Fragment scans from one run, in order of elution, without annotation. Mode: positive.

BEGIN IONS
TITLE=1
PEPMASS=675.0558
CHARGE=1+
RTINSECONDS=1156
675.055 999
665.531 25
657.044 599
619.208 426
618.214 267
617.223 29
615.318 27
615.035 42
601.779 23
563.146 769
562.151 462
561.148 109
507.084 218
506.093 79
505.087 52
389.140 126
388.150 78
363.243 25
342.176 23
333.078 129
332.088 43
331.079 35
283.017 46
200.987 40
198.989 52
184.071 346
133.084 76
104.106 198
END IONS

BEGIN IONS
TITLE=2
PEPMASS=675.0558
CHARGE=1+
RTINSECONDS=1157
658.131 19
657.102 999
643.130 34
619.292 158
618.289 166
617.301 27
615.334 29
563.290 14
562.276 13
560.839 11
END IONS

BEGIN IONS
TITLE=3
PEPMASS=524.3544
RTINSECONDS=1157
506.343 17
481.226 26
274.180 28
273.176 31
186.075 238
185.074 355
184.071 999
124.998 18
105.109 16
104.106 71
END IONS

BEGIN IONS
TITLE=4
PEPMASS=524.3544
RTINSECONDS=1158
507.392 49
506.380 999
504.484 35
481.247 33
478.422 13
463.282 21
339.350 28
274.234 18
273.143 14
186.030 147
185.018 256
184.015 595
END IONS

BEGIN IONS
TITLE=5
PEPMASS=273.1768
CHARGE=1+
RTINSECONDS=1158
273.177 999
255.208 6
255.172 20
241.059 8
133.100 6
116.966 68
END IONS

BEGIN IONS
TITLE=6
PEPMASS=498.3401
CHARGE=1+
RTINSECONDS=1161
498.339 245
480.329 96
421.252 12
365.016 48
337.021 21
315.276 20
313.269 10
258.106 13
186.075 320
185.074 409
184.071 999
124.998 13
106.109 28
105.109 169
104.106 518
END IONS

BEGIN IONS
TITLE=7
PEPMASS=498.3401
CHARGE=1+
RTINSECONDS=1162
481.419 11
480.324 999
478.521 20
477.767 15
454.146 12
453.428 13
386.012 21
385.250 15
302.906 11
186.071 50
184.975 74
183.978 151
104.050 37
END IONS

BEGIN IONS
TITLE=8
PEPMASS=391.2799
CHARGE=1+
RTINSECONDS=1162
348.807 11
335.038 22
275.276 10
206.796 11
179.044 19
167.032 59
161.034 40
149.021 999
117.009 19
END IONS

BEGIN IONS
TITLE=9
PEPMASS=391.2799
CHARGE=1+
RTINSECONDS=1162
376.963 204
374.055 259
373.267 999
365.078 115
363.225 385
361.199 190
359.187 312
355.419 87
343.950 86
343.113 167
335.027 776
332.161 89
331.186 292
327.049 99
321.124 113
317.126 151
313.244 42
309.114 100
303.193 380
289.310 158
279.160 307
268.819 171
235.144 241
167.131 369
148.955 272
133.002 69
END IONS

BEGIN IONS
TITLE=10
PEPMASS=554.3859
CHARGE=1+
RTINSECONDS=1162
444.257 65
429.122 72
413.298 144
327.192 93
320.130 65
306.052 60
285.170 120
260.028 115
234.271 72
184.071 285
177.109 201
175.834 66
155.924 66
137.097 65
133.084 999
104.106 744
101.982 65
100.111 85
END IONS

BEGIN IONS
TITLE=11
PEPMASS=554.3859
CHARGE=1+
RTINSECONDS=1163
546.072 53
544.998 14
538.171 11
537.452 757
536.518 128
526.435 10
522.361 11
519.434 14
518.555 18
511.372 16
509.471 11
498.287 14
497.246 14
496.360 999
494.315 18
413.422 50
326.302 58
184.055 10
END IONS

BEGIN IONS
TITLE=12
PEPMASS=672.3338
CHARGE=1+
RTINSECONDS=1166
663.492 91
655.607 428
654.513 636
653.548 285
651.201 202
636.193 100
629.284 77
626.698 103
620.250 274
617.283 999
614.249 80
613.277 257
611.432 239
606.543 130
601.514 85
600.780 127
598.779 172
573.972 130
569.171 285
531.343 85
500.370 111
453.161 90
450.305 150
425.289 115
360.000 106
325.402 158
310.340 110
184.017 169
END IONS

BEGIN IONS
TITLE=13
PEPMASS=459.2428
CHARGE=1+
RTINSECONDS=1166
459.242 999
415.217 32
403.198 8
400.992 8
335.251 8
316.900 5
313.270 228
257.244 6
176.990 8
146.980 303
END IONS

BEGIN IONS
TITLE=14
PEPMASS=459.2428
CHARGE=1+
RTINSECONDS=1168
450.419 123
442.281 179
441.355 422
429.343 33
427.496 43
422.725 56
417.374 62
415.354 358
403.338 306
401.074 234
399.384 146
398.228 62
389.396 36
385.288 140
347.100 59
337.039 31
335.394 54
325.147 34
321.252 102
315.156 36
313.328 999
293.209 45
263.229 66
258.178 37
230.901 50
209.220 36
165.123 45
146.973 641
END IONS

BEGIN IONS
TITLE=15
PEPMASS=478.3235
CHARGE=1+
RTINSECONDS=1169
469.996 20
461.227 188
460.298 392
459.548 98
437.102 20
433.242 67
423.242 17
422.373 28
421.168 20
420.238 999
419.336 785
418.307 53
417.398 20
397.148 24
396.253 17
375.045 16
363.707 20
357.726 24
342.236 87
341.221 56
337.372 140
284.243 60
283.219 17
273.000 20
270.306 18
251.298 25
238.059 17
157.095 17
END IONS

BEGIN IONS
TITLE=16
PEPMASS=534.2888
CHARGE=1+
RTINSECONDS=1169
534.292 75
516.340 12
475.215 274
419.182 11
184.070 196
162.954 13
104.106 999
END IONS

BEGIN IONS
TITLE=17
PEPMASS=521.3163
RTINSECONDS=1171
512.091 32
505.377 11
504.331 46
503.291 134
494.334 10
491.485 19
479.376 20
476.410 11
464.087 15
463.268 999
462.347 70
461.343 48
439.423 10
421.360 13
383.316 408
355.881 20
293.203 20
184.060 27
END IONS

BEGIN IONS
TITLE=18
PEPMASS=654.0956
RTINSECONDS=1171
516.388 999
515.384 419
465.227 44
410.118 38
328.357 51
311.728 44
184.071 252
173.069 46
145.073 93
144.072 70
143.069 163
133.084 108
115.074 128
104.106 141
95.085 44
END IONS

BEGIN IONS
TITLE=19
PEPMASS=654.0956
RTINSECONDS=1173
648.054 122
645.104 590
637.158 808
636.350 460
635.336 430
618.358 171
609.602 94
605.855 147
595.334 160
594.167 120
585.853 154
575.283 143
574.374 115
565.647 152
556.366 95
549.555 96
547.403 176
527.098 276
516.442 305
515.398 999
505.970 86
484.378 193
469.510 116
455.240 106
450.151 102
447.364 124
221.118 96
184.001 145
END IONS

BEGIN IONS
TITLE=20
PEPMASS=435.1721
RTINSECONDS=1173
435.171 922
433.155 243
431.140 44
417.159 12
415.145 19
379.102 11
324.909 14
322.912 30
228.999 65
224.976 999
223.975 63
212.944 56
210.947 163
208.981 35
208.950 53
207.973 30
207.171 40
189.161 14
183.039 37
98.983 432
END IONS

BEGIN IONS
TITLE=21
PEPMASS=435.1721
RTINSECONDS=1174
433.239 184
432.364 53
431.068 32
418.384 78
417.363 264
416.732 98
415.210 75
405.365 30
403.155 29
393.131 41
391.447 40
389.367 60
379.253 131
357.421 26
338.212 58
326.042 28
325.010 335
323.929 139
322.890 999
321.956 48
320.967 347
239.259 59
228.980 176
213.050 28
210.946 104
201.090 24
162.952 23
137.091 29
END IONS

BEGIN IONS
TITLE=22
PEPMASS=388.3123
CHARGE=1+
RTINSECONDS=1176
379.265 72
371.922 89
371.214 999
370.198 737
360.265 46
356.194 35
352.418 44
346.213 50
345.122 49
343.269 28
332.182 110
328.309 171
327.370 87
325.212 87
320.076 45
316.310 60
303.075 51
282.219 30
269.241 640
268.317 33
262.262 53
247.193 29
230.085 35
224.249 41
221.040 46
211.131 32
155.023 76
122.954 33
END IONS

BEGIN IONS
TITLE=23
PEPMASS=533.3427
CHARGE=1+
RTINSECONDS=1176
523.703 109
512.458 104
504.327 175
488.294 630
473.351 91
432.232 999
431.229 169
410.357 119
376.170 895
375.166 560
333.899 90
325.133 125
307.366 96
304.940 172
260.114 297
243.089 192
201.066 598
195.844 116
193.098 543
164.899 105
149.108 91
146.980 292
105.032 469
104.106 557
93.856 89
END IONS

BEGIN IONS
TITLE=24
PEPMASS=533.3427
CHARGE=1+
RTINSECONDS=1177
524.983 284
524.379 86
522.153 59
516.268 237
515.325 426
514.413 46
502.563 43
498.673 113
497.335 93
490.041 48
489.286 52
488.316 999
487.275 37
485.862 43
475.409 75
474.347 141
473.426 116
457.430 38
443.424 45
435.163 34
432.313 181
431.468 135
418.694 36
413.268 188
313.177 219
305.048 47
298.689 41
193.008 184
END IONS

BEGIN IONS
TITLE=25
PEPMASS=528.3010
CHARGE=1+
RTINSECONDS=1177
485.247 28
469.288 62
387.285 999
356.290 142
345.292 28
339.285 85
313.248 38
295.238 41
283.259 92
216.060 39
201.109 99
173.019 34
159.115 31
155.008 34
147.115 34
145.099 60
133.099 54
131.084 60
121.100 45
119.084 63
117.068 43
107.084 46
105.069 49
104.106 103
98.983 35
95.084 51
93.069 50
91.053 56
END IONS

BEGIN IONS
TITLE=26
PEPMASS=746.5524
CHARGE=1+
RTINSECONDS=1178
746.552 31
472.363 17
463.214 20
462.274 12
339.285 10
221.135 11
185.074 14
184.071 999
177.110 96
133.084 382
131.068 22
124.998 16
117.089 50
111.115 11
104.106 170
97.100 18
END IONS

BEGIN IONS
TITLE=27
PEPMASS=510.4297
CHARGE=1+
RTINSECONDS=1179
454.212 17
282.134 11
271.979 18
184.071 999
177.109 32
133.084 148
124.998 26
104.106 36
END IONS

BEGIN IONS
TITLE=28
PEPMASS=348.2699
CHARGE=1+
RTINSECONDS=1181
330.191 41
305.025 176
292.110 47
286.821 41
261.755 43
261.035 95
247.822 37
244.300 45
239.792 39
230.138 69
154.119 97
136.060 999
122.951 43
113.059 62
111.149 35
END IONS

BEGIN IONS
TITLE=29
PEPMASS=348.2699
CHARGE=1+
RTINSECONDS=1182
331.215 815
330.304 999
317.880 227
316.146 137
313.098 134
311.790 210
307.198 103
306.259 322
305.028 283
292.336 192
290.941 161
290.062 119
288.309 280
285.053 168
276.273 100
274.149 211
237.998 88
222.217 158
210.245 136
206.081 197
190.208 240
176.138 271
171.100 106
158.040 95
155.125 79
154.073 156
137.109 75
112.985 93
END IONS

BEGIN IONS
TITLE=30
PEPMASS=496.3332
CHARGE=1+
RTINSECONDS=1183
496.333 206
478.322 107
419.249 10
313.269 34
258.107 26
184.071 999
124.998 11
104.106 568
END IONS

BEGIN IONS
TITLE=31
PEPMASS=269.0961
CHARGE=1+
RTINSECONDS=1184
252.083 60
251.124 999
250.233 55
241.195 30
239.197 17
237.165 254
233.188 296
228.087 21
227.177 34
224.145 28
223.152 71
219.105 27
215.148 20
213.189 23
209.911 21
209.130 28
205.169 21
201.025 20
197.174 25
195.250 23
191.199 30
181.152 32
171.116 27
157.096 47
150.056 22
139.089 42
135.091 21
99.056 18
END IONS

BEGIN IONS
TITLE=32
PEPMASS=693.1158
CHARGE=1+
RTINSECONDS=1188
676.493 203
675.559 999
674.937 466
671.543 42
656.439 35
649.501 241
637.278 77
636.386 95
634.432 85
633.435 105
632.363 104
631.709 139
623.283 48
617.224 59
558.503 45
544.341 95
535.707 32
519.393 46
514.023 43
513.097 33
508.332 32
499.340 41
491.102 45
482.523 34
410.265 60
395.266 55
305.251 53
183.974 668
END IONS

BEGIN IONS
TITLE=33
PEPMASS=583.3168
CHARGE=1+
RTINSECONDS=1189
568.911 73
544.990 70
498.249 999
455.259 61
437.197 719
426.085 65
405.890 58
341.300 172
273.176 922
219.171 920
185.075 64
184.071 298
155.008 483
134.951 52
104.991 86
104.106 90
94.988 70
END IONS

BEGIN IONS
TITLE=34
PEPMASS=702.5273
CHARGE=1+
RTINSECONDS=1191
541.326 51
474.052 16
463.199 10
390.029 138
364.264 10
339.284 48
330.956 185
329.956 18
271.260 22
227.233 13
221.134 38
210.110 10
184.070 85
183.207 18
177.109 238
175.094 29
135.099 20
133.084 999
131.068 41
127.146 13
125.131 15
117.089 102
111.115 36
99.115 17
97.100 36
END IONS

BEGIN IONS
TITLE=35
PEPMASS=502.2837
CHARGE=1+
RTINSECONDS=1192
502.279 69
459.242 767
443.273 12
441.231 25
361.266 128
339.284 999
291.228 11
265.249 16
195.000 36
164.006 608
145.996 44
133.084 13
120.964 497
END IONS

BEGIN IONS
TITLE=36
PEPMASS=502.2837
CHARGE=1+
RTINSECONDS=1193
485.342 142
484.300 141
460.087 18
459.243 999
443.440 11
441.184 21
379.263 20
361.214 52
339.337 12
163.906 83
120.912 17
END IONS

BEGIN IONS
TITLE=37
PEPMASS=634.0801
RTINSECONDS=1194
574.060 38
546.026 165
518.031 80
445.112 26
416.176 27
399.352 21
339.283 27
291.226 42
265.246 21
247.202 33
213.124 17
184.071 395
170.079 768
156.063 262
152.068 25
142.084 81
138.053 567
135.115 47
133.084 64
128.069 27
121.100 33
120.923 19
114.053 999
111.115 26
110.059 157
109.100 64
97.100 35
95.084 96
END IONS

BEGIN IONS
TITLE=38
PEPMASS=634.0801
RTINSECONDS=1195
625.038 53
624.131 106
616.424 385
615.523 416
602.130 510
589.546 46
582.524 61
578.346 61
577.313 123
575.167 115
574.300 377
573.428 85
547.426 54
546.341 52
416.317 118
415.295 108
394.046 63
294.166 45
270.183 74
267.196 49
266.238 123
265.319 204
264.111 60
236.166 62
193.192 47
169.983 999
167.011 51
137.985 73
END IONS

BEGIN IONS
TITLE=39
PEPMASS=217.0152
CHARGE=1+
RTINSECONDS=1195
217.015 999
199.145 16
199.095 16
187.001 51
177.006 180
175.983 24
175.146 13
174.968 12
173.078 129
161.130 20
161.094 32
158.995 19
158.010 10
157.095 39
155.068 249
148.986 15
147.115 23
147.078 9
138.991 84
135.115 11
133.099 19
129.068 12
120.980 25
119.084 14
115.049 21
114.090 62
111.043 73
109.100 10
END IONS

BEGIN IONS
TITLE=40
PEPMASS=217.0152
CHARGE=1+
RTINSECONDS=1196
200.103 182
199.053 997
189.052 33
184.184 15
175.987 310
175.126 74
173.121 326
161.170 18
159.158 42
157.885 33
157.163 999
155.059 206
147.030 133
143.007 68
140.094 24
128.977 121
114.149 55
95.116 43
END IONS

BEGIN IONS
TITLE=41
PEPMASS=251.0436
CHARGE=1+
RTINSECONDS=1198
233.989 117
233.135 999
223.073 168
219.191 103
215.195 73
209.061 92
207.202 107
206.016 32
195.198 61
193.159 133
191.155 53
181.036 110
179.130 37
178.104 31
175.070 444
173.034 33
169.176 32
155.201 84
149.152 59
147.027 36
145.076 51
135.096 41
130.096 31
125.113 42
123.123 149
117.049 132
113.098 92
111.096 41
END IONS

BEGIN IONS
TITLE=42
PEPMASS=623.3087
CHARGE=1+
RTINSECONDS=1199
605.371 152
505.439 22
491.333 42
477.394 75
463.480 31
461.241 19
449.397 18
443.227 999
381.369 30
367.186 16
357.038 13
282.946 92
265.019 21
END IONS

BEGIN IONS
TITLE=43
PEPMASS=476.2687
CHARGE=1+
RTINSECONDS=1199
476.268 60
433.226 999
415.216 142
353.261 15
313.269 111
195.000 25
164.006 19
145.996 24
120.964 36
END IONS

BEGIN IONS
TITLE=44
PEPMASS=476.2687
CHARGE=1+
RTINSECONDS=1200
459.227 81
458.233 213
434.219 21
433.217 791
420.223 20
416.345 24
415.227 999
369.070 14
END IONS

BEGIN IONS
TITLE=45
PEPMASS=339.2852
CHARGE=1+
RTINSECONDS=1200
339.285 999
321.272 8
265.249 56
247.238 45
205.192 9
191.176 11
177.162 16
167.141 14
165.161 15
163.146 32
153.125 22
151.146 18
149.130 70
139.110 29
137.131 17
135.115 129
125.131 9
125.094 21
123.115 43
121.100 120
111.115 51
111.079 21
109.100 94
107.084 43
97.100 99
97.064 17
95.084 133
93.069 32
END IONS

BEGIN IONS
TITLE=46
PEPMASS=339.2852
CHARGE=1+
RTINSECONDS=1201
322.328 90
321.196 870
307.203 37
303.293 69
295.155 64
281.130 91
279.169 77
265.201 999
247.171 529
243.173 33
233.116 38
221.114 44
219.103 37
209.089 35
205.164 51
191.164 50
179.199 69
177.167 41
165.112 80
163.165 74
153.130 43
149.143 73
137.134 84
135.114 130
127.066 40
123.130 62
121.074 100
107.147 52
END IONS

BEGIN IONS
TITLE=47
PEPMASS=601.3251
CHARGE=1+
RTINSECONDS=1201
553.775 43
550.152 44
532.811 45
525.994 42
523.230 39
380.377 36
340.288 80
327.664 41
324.951 37
282.104 155
273.178 56
264.094 126
263.048 397
262.047 999
248.965 288
219.171 738
203.975 56
202.973 178
184.070 66
163.109 192
135.079 144
123.114 48
107.084 58
107.048 102
104.106 240
97.983 38
95.084 46
END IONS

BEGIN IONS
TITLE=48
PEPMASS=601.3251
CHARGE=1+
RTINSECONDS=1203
601.316 999
584.543 105
583.486 224
582.577 73
581.730 44
578.121 31
571.332 21
558.618 19
543.304 35
528.367 39
526.566 23
521.060 33
516.270 48
510.727 49
507.681 22
486.760 21
477.396 20
472.330 52
449.420 20
441.754 20
429.241 20
388.254 51
314.122 19
273.173 50
263.250 61
262.035 87
249.009 65
237.257 19
END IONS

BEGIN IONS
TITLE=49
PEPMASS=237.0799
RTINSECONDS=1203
237.081 118
227.922 15
195.033 999
152.987 23
134.977 83
116.967 519
END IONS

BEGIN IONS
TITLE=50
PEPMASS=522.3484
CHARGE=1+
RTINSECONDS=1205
505.341 78
340.288 19
273.176 42
258.107 13
185.074 232
184.071 999
124.998 11
105.109 83
104.106 394
END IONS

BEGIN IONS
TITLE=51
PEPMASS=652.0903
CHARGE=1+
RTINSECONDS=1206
596.251 57
547.046 77
477.309 40
400.993 52
257.050 26
222.185 28
220.174 113
219.171 389
184.071 913
183.038 24
171.063 224
163.109 50
143.068 999
115.074 487
END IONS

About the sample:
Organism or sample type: Homo sapiens
Mass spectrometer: LTQ Orbitrap Velos
Strain: Calu-3
Treatment: pandemic H1N1 influenza virus (Cal04)
Extract: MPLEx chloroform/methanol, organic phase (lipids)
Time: 7 h
Method: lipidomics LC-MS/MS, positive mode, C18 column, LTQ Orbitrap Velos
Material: cultured lung cells, lipid extract
Study: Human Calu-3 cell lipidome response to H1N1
